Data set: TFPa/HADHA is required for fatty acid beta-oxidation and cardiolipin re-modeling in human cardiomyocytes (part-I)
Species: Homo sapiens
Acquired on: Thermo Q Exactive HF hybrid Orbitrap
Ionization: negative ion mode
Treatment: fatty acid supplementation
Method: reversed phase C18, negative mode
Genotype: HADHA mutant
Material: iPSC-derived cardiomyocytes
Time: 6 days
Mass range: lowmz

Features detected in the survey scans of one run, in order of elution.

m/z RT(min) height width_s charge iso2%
122.9683 4.36 1.6e5 2 - -
658.4003 4.36 1.3e5 3 - -
212.0971 4.37 1.3e5 12 - -
935.4614 4.37 1.8e5 3 - -
734.4986 4.37 1.6e5 3 1 -
121.0283 4.37 1.5e5 4 - -
212.0556 4.38 2.6e5 20 - -
856.5112 4.38 2.4e5 3 1 -
521.3851 4.38 1.9e5 5 - -
508.3741 4.38 1.7e5 3 - -
208.8839 4.38 1.4e5 3 - -
917.5384 4.39 2.8e5 4 1 -
710.4778 4.39 1.3e5 2 - -
141.0001 4.41 5.4e5 14 - -
953.5399 4.41 2.0e5 3 - -
212.1296 4.42 7.8e5 5 - -
525.4639 4.42 5.8e5 4 1 -
967.5544 4.42 5.3e5 6 1 22
465.3267 4.42 1.5e5 4 1 -
383.1747 4.42 1.5e5 4 - -
539.4796 4.43 8.8e5 3 1 -
211.2273 4.43 2.1e5 4 - -
672.4162 4.43 1.4e5 3 - -
885.0486 4.43 1.4e5 4 - -
542.4544 4.43 1.3e5 2 - -
255.0726 4.43 1.2e5 9 - -
304.2474 4.43 1.8e5 10 - -
339.1999 4.43 1.7e5 4 - -
144.0192 4.43 1.2e5 4 - -
985.4763 4.44 8.9e5 5 1 28
221.3877 4.44 7.8e5 4 - -
221.6385 4.44 4.1e5 4 - -
221.3946 4.44 3.8e5 4 - -
777.5776 4.44 3.6e5 4 1 -
221.6455 4.44 2.3e5 4 - -
359.1534 4.44 1.8e5 10 - -
311.1687 4.44 1.7e5 4 - -
212.0865 4.46 9.6e5 93 - -
198.0587 4.47 1.7e5 5 - -
824.5462 4.48 4.5e5 4 - -
465.4313 4.48 2.1e5 6 - -
736.4932 4.48 1.8e5 4 1 -
215.8993 4.48 1.5e5 17 - -
212.1309 4.49 8.3e5 16 - -
847.4446 4.50 9.4e5 4 1 24
212.0209 4.50 6.7e5 7 - -
815.5654 4.50 3.7e5 5 1 -
832.5125 4.50 2.5e5 4 1 -
186.8798 4.50 2.0e5 3 - -
829.5227 4.50 1.8e5 4 1 -
345.1376 4.50 1.4e5 9 - -
155.0703 4.50 1.3e5 4 - -
445.3692 4.51 2.3e5 2 - -
212.0651 4.52 8.2e5 30 - -
212.0590 4.52 4.3e5 15 - -
208.3505 4.52 1.6e5 15 - -
212.0967 4.52 1.4e5 8 - -
297.0471 4.53 7.3e5 3 1 -
224.0269 4.53 5.4e5 3 1 -
166.0396 4.53 4.6e5 3 - -
149.0085 4.53 3.8e5 3 - -
212.0933 4.53 2.5e5 17 - -
302.0886 4.53 2.4e5 17 - -
869.1870 4.53 1.4e5 3 - -
315.0749 4.54 9.3e5 3 1 -
225.0250 4.54 4.9e5 3 - -
858.5273 4.54 4.6e5 4 1 24
850.5615 4.54 3.0e5 4 1 -
894.2076 4.54 1.8e5 2 1 -
864.5774 4.56 1.0e6 4 1 15
114.9350 4.56 1.9e5 14 - -
148.0506 4.56 1.4e5 11 - -
212.0478 4.56 1.2e5 5 - -
873.5496 4.57 7.8e5 3 1 14
826.5665 4.57 6.8e5 7 1 11
872.5751 4.57 3.4e5 6 - -
845.5563 4.57 2.8e5 3 1 -
799.5491 4.57 2.0e5 2 - -
736.4937 4.57 7.7e5 3 1 15
367.2440 4.57 4.7e5 3 1 36
808.5131 4.57 3.2e5 3 1 -
139.0059 4.57 3.0e5 6 - -
136.8905 4.57 3.0e5 4 - -
212.0557 4.57 2.1e5 11 - -
813.5480 4.57 1.7e5 6 - -
794.5357 4.57 1.6e5 5 1 -
156.0557 4.57 1.5e5 5 - -
123.0552 4.57 1.5e5 5 - -
135.8937 4.57 1.3e5 3 - -
171.0665 4.57 1.3e5 6 - -
394.2631 4.58 2.6e5 3 - -
157.0509 4.58 1.6e5 9 - -
797.5351 4.59 4.8e5 3 1 -
105.0446 4.59 1.3e5 4 - -
212.0517 4.60 1.3e5 10 - -
871.5720 4.61 6.1e5 5 - -
829.5703 4.61 3.3e5 5 1 -
737.5383 4.61 4.7e5 5 1 49
897.5882 4.61 3.1e5 4 1 -
851.5823 4.61 2.1e5 3 - -
212.9265 4.61 2.0e5 4 - -
212.1000 4.61 1.2e5 7 - -
190.3955 4.62 4.2e5 4 - -
843.5855 4.62 3.3e5 5 1 -
821.5564 4.62 2.5e5 4 - -
190.4011 4.62 2.1e5 4 - -
801.5508 4.62 2.1e5 3 1 -
211.2275 4.62 2.1e5 4 - -
616.4719 4.62 1.9e5 3 - -
288.0307 4.62 1.7e5 6 - -
190.6464 4.62 1.6e5 4 - -
765.5604 4.62 1.4e5 2 - -
155.0703 4.63 1.4e5 6 - -
593.1230 4.64 8.9e5 3 1 38
683.1726 4.64 1.8e5 2 - -
208.3517 4.64 1.5e5 22 - -
135.0347 4.64 1.8e5 32 - -
746.5255 4.64 1.5e5 2 - -
141.0000 4.65 4.9e5 5 - -
272.0961 4.67 1.4e5 6 - -
115.0752 4.67 1.3e5 5 - -
171.0665 4.67 1.5e5 3 - -
969.5701 4.68 1.2e5 3 - -
136.8905 4.69 6.2e5 2 - -
865.5804 4.69 3.6e5 4 - -
157.0510 4.69 1.9e5 5 - -
212.0861 4.70 8.0e5 5 - -
135.8937 4.70 2.1e5 2 - -
114.9344 4.70 1.9e5 4 - -
533.4068 4.70 1.3e5 7 - -
256.0830 4.70 1.3e5 4 - -
352.2130 4.70 1.2e5 8 - -
220.0197 4.71 5.3e5 2 - -
850.5602 4.71 3.7e5 4 - -
434.3387 4.71 3.4e5 6 - -
577.4150 4.71 2.6e5 9 1 -
553.4956 4.71 2.2e5 3 - -
619.4622 4.71 2.0e5 6 - -
199.0066 4.71 1.6e5 4 - -
485.2732 4.71 9.5e5 2 1 -
800.5485 4.71 9.0e5 6 - -
221.8916 4.71 8.9e5 2 - -
899.5613 4.71 7.5e5 1 1 -
864.5761 4.71 6.3e5 4 - -
212.0210 4.71 5.7e5 4 - -
212.1337 4.71 5.6e5 2 - -
851.5804 4.71 5.5e5 2 1 -
824.5463 4.71 5.5e5 4 - -
740.5011 4.71 4.6e5 3 - -
875.5660 4.71 4.5e5 4 - -
221.8985 4.71 4.3e5 2 - -
222.1426 4.71 3.9e5 4 - -
869.5564 4.71 3.8e5 2 - -
911.5675 4.71 3.5e5 2 1 -
758.5358 4.71 3.5e5 2 - -
481.3308 4.71 3.4e5 5 - -
265.1480 4.71 3.3e5 5 - -
672.4164 4.71 3.1e5 6 1 -
556.4695 4.71 2.9e5 3 - -
340.2032 4.71 2.9e5 4 - -
866.5904 4.71 2.5e5 5 - -
742.5010 4.71 2.3e5 3 - -
222.1491 4.71 2.2e5 3 - -
209.1367 4.71 2.2e5 2 - -
735.5195 4.72 9.3e5 3 1 -
212.0166 4.72 7.9e5 12 - -
203.1425 4.72 6.1e5 3 - -
203.3872 4.72 5.6e5 3 - -
508.3499 4.72 3.2e5 3 1 -
714.5542 4.72 2.8e5 2 - -
473.2826 4.72 2.7e5 7 - -
203.3931 4.72 2.6e5 3 - -
304.2507 4.72 2.3e5 6 - -
784.5151 4.72 1.5e5 2 - -
203.6387 4.72 1.2e5 2 - -
782.5356 4.72 1.2e5 3 - -
112.9844 4.73 4.0e5 4 - -
304.2410 4.73 2.6e5 4 - -
141.0191 4.73 1.3e5 3 - -
230.0487 4.74 4.6e5 5 - -
876.5744 4.74 2.9e5 4 - -
849.5842 4.74 2.4e5 3 - -
445.3539 4.74 2.2e5 7 - -
118.0035 4.74 2.1e5 8 - -
858.5271 4.74 2.0e5 3 - -
371.2373 4.74 2.0e5 4 - -
228.4022 4.74 1.6e5 3 - -
373.3143 4.75 9.3e5 2 - -
159.9746 4.75 7.8e5 6 - -
101.6214 4.75 7.1e5 3 - -
101.9325 4.75 6.2e5 6 - -
297.1528 4.75 4.6e5 4 - -
228.3957 4.75 4.0e5 3 - -
697.4811 4.75 3.9e5 2 - -
156.9800 4.75 3.8e5 3 - -
117.9274 4.75 3.6e5 3 - -
563.2284 4.75 3.2e5 3 - -
101.5120 4.75 3.2e5 3 - -
681.5093 4.75 3.2e5 3 - -
834.5853 4.75 3.2e5 2 1 -
202.9868 4.75 3.2e5 4 - -
741.5065 4.75 3.0e5 4 - -
805.5518 4.75 2.9e5 3 - -
723.5003 4.75 2.8e5 3 - -
465.3263 4.75 2.7e5 6 - -
166.0320 4.75 2.7e5 5 - -
188.9710 4.75 2.6e5 3 - -
166.9828 4.75 2.6e5 3 - -
128.0341 4.75 2.6e5 4 - -
146.0448 4.75 2.5e5 2 - -
671.4669 4.75 2.5e5 4 - -
702.5446 4.75 2.4e5 3 - -
226.0903 4.75 2.4e5 4 - -
286.1116 4.75 2.4e5 5 - -
160.9729 4.75 2.2e5 6 - -
228.6467 4.75 2.1e5 3 - -
159.9779 4.75 2.1e5 6 - -
101.7330 4.75 1.8e5 3 - -
561.2280 4.75 1.5e5 3 - -
212.0852 4.75 8.2e5 7 - -
799.5507 4.76 7.8e5 3 - -
827.5805 4.76 3.7e5 2 1 -
877.5887 4.76 1.7e5 2 - -
293.1759 4.77 8.3e5 11 1 -
766.5152 4.77 4.3e5 2 - -
767.5200 4.77 3.8e5 2 1 -
269.0883 4.77 3.5e5 36 - -
298.1300 4.77 3.4e5 22 - -
164.0456 4.77 2.9e5 20 - -
359.1536 4.77 2.8e5 10 - -
383.1746 4.77 2.5e5 16 - -
222.0167 4.77 2.2e5 1 - -
102.9307 4.77 2.1e5 2 - -
133.0131 4.77 2.0e5 3 - -
116.9197 4.77 1.6e5 5 - -
297.2436 4.77 1.5e5 2 - -
239.0591 4.77 1.4e5 4 - -
136.8905 4.78 4.8e5 2 - -
493.3584 4.78 3.1e5 5 - -
858.5497 4.78 2.1e5 2 - -
135.8936 4.78 1.7e5 1 - -
450.3149 4.79 3.6e5 5 - -
120.0555 4.79 3.4e5 3 - -
302.0886 4.79 2.2e5 3 - -
824.5827 4.79 1.8e5 4 - -
345.1370 4.79 1.3e5 2 - -
969.5693 4.79 2.3e5 3 1 -
793.5714 4.79 1.5e5 7 - -
212.0199 4.80 8.2e5 3 - -
132.0556 4.80 2.9e5 29 - -
215.8969 4.80 1.6e5 9 - -
212.0862 4.81 9.1e5 7 - -
722.5055 4.82 4.3e5 4 - -
211.2278 4.82 2.2e5 5 - -
212.9264 4.82 2.1e5 5 - -
888.4688 4.82 1.7e5 2 - -
766.5435 4.82 1.4e5 4 - -
221.8916 4.82 6.0e5 4 - -
212.0154 4.82 5.9e5 4 - -
221.8985 4.82 3.2e5 3 - -
222.1425 4.82 2.9e5 4 - -
222.1493 4.82 1.6e5 4 - -
212.0590 4.83 3.5e5 5 - -
837.5502 4.84 1.0e6 4 - -
763.5981 4.84 5.4e5 4 1 -
568.4953 4.84 2.6e5 3 - -
210.1442 4.84 2.4e5 4 - -
922.5814 4.84 1.5e5 3 1 -
210.1505 4.84 1.4e5 3 - -
554.4797 4.84 1.2e5 3 - -
212.0553 4.85 2.3e5 6 - -
135.0347 4.85 1.7e5 3 - -
816.5342 4.86 1.5e5 3 - -
770.5356 4.86 1.4e5 6 - -
673.4818 4.87 3.1e5 10 1 -
701.5134 4.87 1.6e5 3 - -
758.5797 4.88 2.4e5 3 1 -
165.0400 4.89 2.3e5 3 - -
122.0348 4.89 1.8e5 8 - -
253.0751 4.89 1.3e5 2 - -
135.0346 4.90 1.3e5 2 - -
212.0176 4.90 8.5e5 12 - -
762.5310 4.91 7.1e5 3 1 -
815.5552 4.91 1.3e5 2 - -
688.4933 4.92 4.5e5 3 1 -
215.8992 4.92 1.9e5 10 - -
892.6094 4.93 3.2e5 5 1 -
760.5144 4.93 1.9e5 7 - -
211.2278 4.93 1.8e5 4 - -
792.5305 4.93 1.7e5 3 - -
389.2911 4.93 1.3e5 6 - -
794.5346 4.93 1.2e5 7 - -
775.5977 4.93 4.6e5 4 1 -
594.5109 4.93 4.5e5 4 - -
796.5520 4.93 3.2e5 3 1 -
204.1442 4.93 2.4e5 4 - -
580.4952 4.93 2.0e5 3 - -
898.5803 4.93 1.7e5 4 - -
570.4662 4.93 1.5e5 3 - -
772.5305 4.93 1.3e5 3 - -
204.1502 4.93 1.3e5 4 - -
481.3309 4.93 1.3e5 5 - -
799.5510 4.94 1.9e5 3 - -
212.0967 4.94 1.6e5 9 - -
212.1342 4.95 5.0e5 6 - -
212.0484 4.95 1.2e5 5 - -
212.0856 4.96 9.5e5 132 - -
212.0651 4.96 8.1e5 29 - -
667.1415 4.96 4.4e5 3 - -
212.0590 4.96 3.9e5 6 - -
668.1428 4.96 3.1e5 3 - -
109.0395 4.96 3.0e5 20 - -
669.1410 4.96 2.2e5 3 1 -
595.5144 4.96 1.7e5 4 - -
596.1033 4.96 1.6e5 3 - -
197.1363 4.97 3.9e5 5 - -
810.5285 4.97 3.5e5 17 1 -
901.5825 4.97 3.3e5 3 1 -
873.5883 4.97 3.3e5 3 1 -
595.1022 4.97 2.2e5 3 - -
197.1421 4.97 2.2e5 5 - -
394.2628 4.97 1.8e5 2 - -
417.3224 4.97 1.7e5 7 - -
742.5376 4.97 1.7e5 5 - -
197.3873 4.97 1.6e5 5 - -
413.3638 4.97 1.6e5 3 - -
445.3535 4.97 1.3e5 6 - -
123.0552 4.97 1.3e5 11 - -
304.2427 4.97 1.6e5 4 - -
199.1699 4.97 1.2e5 2 - -
212.1312 4.98 8.8e5 35 - -
142.0400 4.98 1.6e5 5 - -
212.1281 4.99 6.3e5 12 - -
279.2329 4.99 2.0e5 9 - -
187.3836 5.00 5.6e5 4 - -
187.3889 5.00 2.9e5 4 - -
187.6345 5.00 2.3e5 4 - -
792.5611 5.00 2.3e5 2 - -
734.5146 5.00 2.2e5 2 - -
253.2171 5.00 1.8e5 11 - -
187.6395 5.00 1.3e5 5 - -
849.4598 5.01 9.2e5 3 1 19
899.6036 5.01 2.1e5 2 1 -
951.2353 5.02 1.0e6 3 1 68
240.0583 5.02 9.4e5 3 1 -
224.0272 5.02 3.6e5 3 - -
778.5610 5.02 2.5e5 4 - -
225.0249 5.02 2.4e5 3 - -
303.2330 5.02 2.0e5 3 - -
282.2520 5.02 1.8e5 28 - -
191.1311 5.02 1.6e5 4 - -
299.0438 5.02 1.6e5 3 - -
689.4963 5.02 1.4e5 2 - -
241.0563 5.03 7.9e5 3 - -
166.0395 5.03 7.2e5 3 - -
149.0085 5.03 6.4e5 3 - -
212.0900 5.03 4.1e5 21 - -
298.0468 5.03 2.9e5 3 - -
225.0617 5.03 2.4e5 2 - -
304.2466 5.03 2.0e5 9 - -
212.9272 5.03 2.1e5 5 - -
846.5278 5.03 1.7e5 3 - -
211.2294 5.03 1.7e5 3 - -
171.1017 5.03 1.7e5 2 - -
543.4665 5.04 7.3e5 5 1 34
667.4731 5.04 4.2e5 4 - -
507.4895 5.04 3.1e5 3 1 -
178.0613 5.04 1.7e5 11 - -
420.3230 5.04 1.3e5 4 - -
141.8778 5.04 1.3e5 3 - -
214.0798 5.05 6.7e5 250 - -
215.8960 5.05 1.3e5 8 - -
134.8935 5.06 7.4e5 5 - -
210.0591 5.06 2.5e5 14 - -
792.5483 5.07 2.7e5 5 - -
668.4759 5.07 1.9e5 4 - -
339.2329 5.07 1.3e5 2 - -
508.3755 5.08 2.0e5 3 - -
294.1794 5.08 1.6e5 3 - -
810.5671 5.09 1.0e6 3 1 -
123.9008 5.09 1.3e5 3 - -
137.8907 5.09 1.3e5 3 - -
136.8905 5.10 8.9e5 5 - -
804.5766 5.10 7.6e5 4 1 -
115.9195 5.10 7.5e5 5 - -
826.5579 5.10 6.4e5 5 1 -
777.5587 5.10 6.3e5 5 - -
139.0059 5.10 5.9e5 4 - -
696.4982 5.10 5.3e5 3 1 -
101.9325 5.10 4.6e5 4 - -
135.8937 5.10 3.3e5 4 - -
287.9944 5.10 2.9e5 36 - -
836.5443 5.10 2.8e5 3 1 -
164.0456 5.10 2.8e5 9 - -
864.5732 5.10 2.5e5 3 1 -
133.0131 5.10 2.1e5 5 - -
473.2826 5.10 1.8e5 5 - -
822.5675 5.10 1.7e5 3 1 -
286.1117 5.10 1.6e5 10 - -
760.5191 5.10 1.6e5 2 - -
